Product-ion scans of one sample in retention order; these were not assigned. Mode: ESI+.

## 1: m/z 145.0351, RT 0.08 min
(56.965, 4) (84.960, 100) (85.963, 2) (97.008, 7) (99.044, 3) (102.970, 30) (120.981, 20) (121.966, 6) (122.019, 85) (138.991, 3)

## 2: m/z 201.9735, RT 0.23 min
(72.081, 3) (84.960, 13) (102.970, 4) (143.032, 5) (154.941, 3) (156.975, 31) (162.008, 3) (172.952, 13) (174.985, 26) (179.991, 100) (184.970, 12) (190.963, 7) (190.989, 4) (198.001, 46)

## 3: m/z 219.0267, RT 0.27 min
(72.081, 4) (85.028, 11) (86.096, 2) (101.060, 2) (136.931, 10) (154.942, 32) (160.097, 2) (172.952, 100) (190.963, 39) (195.968, 7) (200.128, 3) (219.027, 2)

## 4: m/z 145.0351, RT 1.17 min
(56.965, 6) (84.960, 100) (85.029, 2) (85.963, 3) (97.008, 7) (99.044, 4) (102.970, 29) (104.009, 2) (120.981, 18) (121.966, 4) (122.019, 91)

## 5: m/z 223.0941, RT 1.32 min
(113.964, 10) (132.959, 7) (137.964, 8) (155.975, 87) (156.983, 30) (159.969, 7) (172.952, 7) (174.993, 8) (176.981, 12) (177.957, 55) (199.996, 8) (200.972, 58) (215.023, 5) (223.094, 100)

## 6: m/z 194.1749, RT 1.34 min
(58.066, 27) (70.065, 3) (107.049, 2) (135.044, 100) (136.047, 3) (146.961, 3) (149.060, 3) (170.973, 7) (176.972, 6) (188.924, 7)

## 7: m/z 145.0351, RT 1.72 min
(56.965, 5) (84.960, 100) (85.963, 3) (97.008, 9) (99.044, 4) (102.970, 29) (120.981, 18) (121.966, 4) (122.019, 95)

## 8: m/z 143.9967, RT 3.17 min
(56.965, 13) (70.013, 5) (79.018, 52) (84.960, 100) (88.023, 42) (97.008, 5) (102.970, 28) (116.002, 3) (120.024, 9) (120.981, 19) (121.966, 5) (122.019, 46) (134.012, 3) (143.997, 2)

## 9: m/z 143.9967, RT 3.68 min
(56.965, 12) (70.013, 6) (79.018, 70) (84.960, 100) (88.023, 54) (97.008, 5) (97.028, 4) (102.970, 30) (120.024, 7) (120.981, 20) (121.966, 9) (122.019, 46) (134.012, 5) (138.991, 2)

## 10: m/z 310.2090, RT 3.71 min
(81.070, 2) (101.060, 5) (156.011, 7) (156.076, 10) (245.103, 2) (250.177, 100) (251.180, 8)

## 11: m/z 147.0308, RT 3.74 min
(55.055, 2) (64.928, 4) (78.886, 2) (84.960, 19) (88.952, 9) (92.018, 3) (97.008, 11) (102.970, 5) (119.086, 3) (122.019, 15) (123.022, 5) (123.964, 49) (124.015, 100) (142.026, 23)

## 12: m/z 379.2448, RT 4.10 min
(190.998, 4) (225.044, 23) (243.053, 19) (333.023, 6) (361.235, 5) (379.247, 100)

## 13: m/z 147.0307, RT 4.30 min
(64.928, 5) (83.049, 3) (84.960, 4) (88.953, 3) (97.008, 6) (105.070, 5) (105.954, 4) (118.064, 3) (119.085, 3) (122.019, 12) (123.964, 56) (124.015, 100) (142.025, 15) (147.031, 3)

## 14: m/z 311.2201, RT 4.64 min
(55.055, 20) (71.086, 24) (81.070, 22) (83.086, 23) (95.049, 28) (97.101, 25) (99.080, 23) (107.085, 17) (125.096, 33) (151.112, 19) (163.112, 33) (275.200, 28) (293.211, 94) (311.219, 100)

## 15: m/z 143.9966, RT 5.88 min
(56.965, 16) (59.050, 4) (62.929, 6) (70.013, 11) (79.018, 100) (84.960, 14) (85.028, 3) (88.023, 78) (90.019, 3) (97.028, 5) (102.970, 4) (103.955, 3) (121.966, 31) (122.019, 9)

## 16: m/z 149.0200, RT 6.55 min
(65.941, 4) (67.935, 38) (83.912, 5) (86.007, 5) (105.033, 69) (121.028, 22) (122.019, 9) (126.972, 41) (133.076, 7) (140.951, 22) (144.982, 26) (149.023, 100)

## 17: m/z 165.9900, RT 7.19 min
(83.061, 3) (84.960, 100) (102.970, 26) (115.964, 3) (120.081, 3) (120.981, 16) (124.087, 11) (125.082, 3) (125.986, 4) (142.967, 7) (143.997, 8) (148.086, 2)

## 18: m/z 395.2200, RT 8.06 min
(116.972, 39) (116.984, 22) (131.000, 14) (158.995, 24) (173.011, 66) (174.990, 80) (177.005, 54) (187.026, 30) (189.006, 100) (191.022, 14) (195.068, 28) (313.168, 32) (331.177, 100) (349.189, 49)

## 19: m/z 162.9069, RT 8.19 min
(61.928, 6) (81.052, 6) (105.034, 100) (113.964, 11) (116.971, 11) (117.980, 10) (121.956, 7) (122.071, 24) (122.084, 7) (123.079, 12)

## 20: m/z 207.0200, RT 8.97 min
(115.964, 100) (116.972, 5) (124.087, 4) (133.975, 47) (148.087, 7) (156.991, 7) (165.113, 11) (165.992, 7) (166.098, 5) (184.001, 17) (190.097, 4)

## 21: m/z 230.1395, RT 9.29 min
(55.918, 3) (118.949, 8) (120.965, 7) (121.973, 31) (136.960, 7) (148.087, 25) (165.963, 35) (172.027, 5) (184.889, 31) (230.142, 100)

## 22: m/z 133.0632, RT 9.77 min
(64.928, 5) (65.026, 16) (86.096, 14) (89.002, 100) (90.001, 5) (92.037, 13) (97.010, 4) (98.007, 90) (99.006, 7) (101.011, 4) (117.959, 32) (118.967, 5) (123.964, 6) (133.063, 44)

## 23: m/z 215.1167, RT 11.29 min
(68.050, 7) (132.056, 38) (133.064, 11) (173.082, 100) (174.090, 44) (175.098, 10)

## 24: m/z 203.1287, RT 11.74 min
(121.076, 6) (122.071, 31) (138.055, 9) (145.076, 4) (146.071, 4) (161.082, 4) (161.107, 3) (162.103, 24) (162.907, 15) (163.086, 6) (163.098, 8) (186.102, 16) (187.098, 11) (203.131, 100)

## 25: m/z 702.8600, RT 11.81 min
(54.951, 3) (67.062, 2) (90.977, 58) (158.964, 54) (226.952, 100) (226.974, 5) (294.939, 5) (362.926, 14) (402.415, 3) (418.775, 3) (615.215, 3)

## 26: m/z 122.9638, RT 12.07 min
(56.965, 31) (70.013, 19) (79.018, 100) (88.023, 29)

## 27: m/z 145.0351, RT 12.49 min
(56.965, 5) (62.929, 9) (84.960, 100) (97.008, 6) (99.044, 5) (102.970, 28) (103.955, 6) (116.972, 7) (118.967, 6) (120.981, 17) (121.966, 54) (122.019, 72) (126.972, 3) (138.991, 2)

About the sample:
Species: Homo sapiens
Acquired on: Q Exactive
Time: 16:00 h
Extract: 80% methanol
Material: saliva
Title: SEED - Saliva Dataset
Tags: saliva, human, SEED
